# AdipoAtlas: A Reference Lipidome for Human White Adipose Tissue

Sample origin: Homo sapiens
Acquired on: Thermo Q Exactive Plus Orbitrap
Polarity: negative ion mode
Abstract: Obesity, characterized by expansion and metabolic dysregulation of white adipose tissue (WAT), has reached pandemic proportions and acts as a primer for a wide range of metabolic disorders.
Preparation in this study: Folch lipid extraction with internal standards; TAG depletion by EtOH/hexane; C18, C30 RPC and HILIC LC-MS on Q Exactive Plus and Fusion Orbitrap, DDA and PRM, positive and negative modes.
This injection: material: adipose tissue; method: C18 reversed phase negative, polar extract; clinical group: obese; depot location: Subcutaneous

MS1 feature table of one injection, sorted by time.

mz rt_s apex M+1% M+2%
169.833 325 6.4e4 - -
178.978 328 1.1e6 - -
271.228 329 1.2e5 23 -
288.937 331 9.7e4 - -
405.193 331 7.7e4 20 -
337.206 332 5.4e5 17 -
328.098 332 8.3e4 - -
358.260 332 5.4e4 - -
134.865 336 7.7e5 - -
178.978 336 1.1e6 - -
372.276 339 7.0e5 18 -
362.247 339 1.1e5 22 37
288.937 339 9.9e4 - -
387.156 342 1.2e5 20 -
288.937 342 1.0e5 - -
207.837 342 6.2e4 - -
205.840 343 6.6e4 - -
416.375 344 1.3e5 28 -
288.937 344 9.8e4 - -
178.978 345 1.1e6 - -
206.973 345 7.5e5 - -
242.943 346 1.1e6 - -
288.937 346 1.0e5 - -
443.349 346 3.8e4 - -
394.296 348 1.5e5 28 -
435.176 350 3.8e4 - -
288.936 350 9.3e4 - -
299.202 350 8.3e4 24 -
590.347 350 6.0e4 - -
389.347 350 5.7e4 - -
367.189 351 5.7e4 - -
540.331 351 4.3e5 30 5
299.259 351 1.1e5 20 -
178.978 352 1.1e6 - -
206.973 352 7.1e5 - -
388.343 352 2.3e5 - -
608.318 353 5.7e4 - -
509.288 355 1.5e5 - -
382.235 355 4.8e4 - -
381.232 358 2.7e5 - -
234.762 358 6.3e4 - -
288.937 363 1.0e5 16 -
271.228 363 1.1e5 21 -
299.259 364 9.9e4 - -
356.925 365 5.0e4 - -
206.973 365 7.4e5 - -
386.197 366 1.0e5 23 -
167.837 366 7.8e4 - -
255.233 366 5.5e4 - -
447.352 367 4.2e4 - -
178.978 370 1.1e6 - -
573.390 370 8.9e5 - -
425.258 370 1.4e5 - -
641.378 370 1.2e5 31 -
572.384 370 6.9e4 - -
527.348 370 4.7e4 29 -
709.365 371 5.8e4 - -
574.394 372 2.5e5 21 -
360.276 372 8.1e4 - -
566.346 372 1.5e5 - -
474.286 372 6.4e4 - -
206.973 373 7.4e5 - -
288.937 373 9.4e4 - -
567.350 374 4.6e4 - -
473.283 375 1.8e5 - -
288.936 377 8.9e4 - -
178.978 378 1.1e6 - -
469.284 378 7.6e4 22 -
485.338 378 5.5e4 34 -
608.318 379 3.0e5 33 6
364.263 379 1.7e5 - -
676.306 379 1.6e5 - -
530.302 379 6.3e4 - -
598.290 379 4.2e4 - -
288.937 379 1.0e5 15 -
269.212 379 7.2e4 19 -
366.259 379 6.0e4 - -
738.276 379 3.9e4 - -
281.249 380 4.4e4 - -
365.266 381 4.0e4 - -
374.291 382 1.0e6 23 -
744.293 382 6.5e4 34 -
677.309 382 4.1e4 - -
687.412 382 8.2e4 45 -
513.310 382 3.8e4 - -
288.937 386 9.9e4 - -
178.978 391 1.1e6 - -
777.353 393 1.0e5 - -
178.978 394 1.1e6 - -
631.349 394 6.7e4 - -
771.336 394 5.8e4 40 -
134.865 394 8.6e5 - -
641.378 394 5.5e5 32 7
572.384 394 3.2e5 - -
321.210 394 2.7e5 18 5
709.365 394 2.2e5 35 8
563.361 394 1.1e5 30 -
703.348 394 6.9e4 - -
699.336 394 5.1e4 30 -
640.372 394 4.0e4 - -
625.352 394 4.0e4 - -
389.198 394 3.8e4 - -
839.323 396 4.6e4 - -
206.973 397 8.0e5 - -
372.275 397 6.7e4 28 -
634.334 397 9.2e4 31 -
566.346 398 7.5e5 32 5
513.368 398 6.2e4 - -
845.340 398 5.5e4 - -
485.338 400 2.4e5 27 -
702.321 400 4.3e4 - -
221.025 401 8.5e4 - -
478.294 402 6.8e4 - -
288.936 403 9.5e4 - -
376.262 403 8.1e4 - -
178.978 404 9.8e5 - -
386.291 404 4.4e5 22 3
257.212 409 4.4e4 - -
178.978 410 9.6e5 - -
729.422 416 4.0e4 - -
271.228 417 8.8e4 - -
288.937 418 1.1e5 - -
172.958 419 5.6e4 - -
301.217 420 1.7e5 23 -
178.978 421 7.8e5 - -
592.323 423 5.4e4 - -
226.963 423 9.2e4 - -
387.156 426 5.0e4 - -
524.336 426 4.3e5 25 5
178.978 430 8.4e5 - -
436.283 430 1.2e5 27 -
288.937 434 9.9e4 17 -
277.217 436 5.5e4 - -
653.406 437 3.2e5 44 8
288.936 437 1.1e5 - -
526.351 439 1.0e5 - -
297.243 443 4.7e4 34 -
489.277 443 3.9e4 - -
288.937 443 1.1e5 12 -
550.352 443 6.3e4 - -
377.237 443 3.9e4 - -
701.427 447 2.3e5 44 12
691.398 447 2.0e5 42 28
718.417 447 6.0e4 38 -
655.422 447 9.9e5 42 10
492.899 447 5.9e4 - -
462.299 447 4.1e4 - -
712.839 447 3.9e4 - -
339.233 449 7.2e4 26 -
424.912 449 6.7e4 - -
718.856 449 4.3e4 - -
388.307 450 5.1e4 - -
365.237 450 3.9e4 - -
440.889 450 2.0e5 - -
242.943 452 1.3e6 - -
560.886 452 4.2e4 - -
352.912 453 6.1e4 - -
576.864 453 1.3e5 - -
644.851 453 7.5e4 - -
572.852 453 7.1e4 - -
356.925 453 5.5e4 - -
552.367 453 4.9e4 - -
498.916 453 4.8e4 - -
588.837 453 4.0e4 - -
344.281 454 4.0e4 - -
146.966 455 1.2e5 - -
430.928 455 8.6e4 - -
598.855 455 5.3e4 - -
178.978 456 7.7e5 - -
299.259 456 4.6e4 26 -
243.953 457 5.4e4 - -
294.953 460 2.1e5 - -
356.130 463 8.0e4 - -
561.122 467 3.8e4 - -
227.202 467 4.8e4 - -
134.865 470 9.4e5 - -
463.208 472 4.6e4 31 -
327.233 473 1.0e6 23 3
178.978 473 7.3e5 - -
525.178 473 3.9e4 - -
404.302 474 6.3e4 27 -
370.296 474 4.6e4 - -
395.220 475 6.6e4 29 -
696.420 477 4.0e4 - -
695.416 478 8.9e4 - -
271.228 479 9.9e4 - -
393.214 479 7.7e4 22 -
383.259 479 3.8e4 - -
382.145 481 1.2e5 - -
387.197 481 7.5e4 - -
451.163 481 4.8e4 25 -
723.112 481 4.0e4 - -
415.192 482 5.4e4 22 -
253.217 483 1.4e5 21 -
733.409 484 6.9e4 48 -
435.185 484 3.9e4 - -
697.432 485 3.1e5 44 -
519.150 485 4.5e4 - -
743.438 485 7.7e4 50 -
587.138 485 7.5e4 21 -
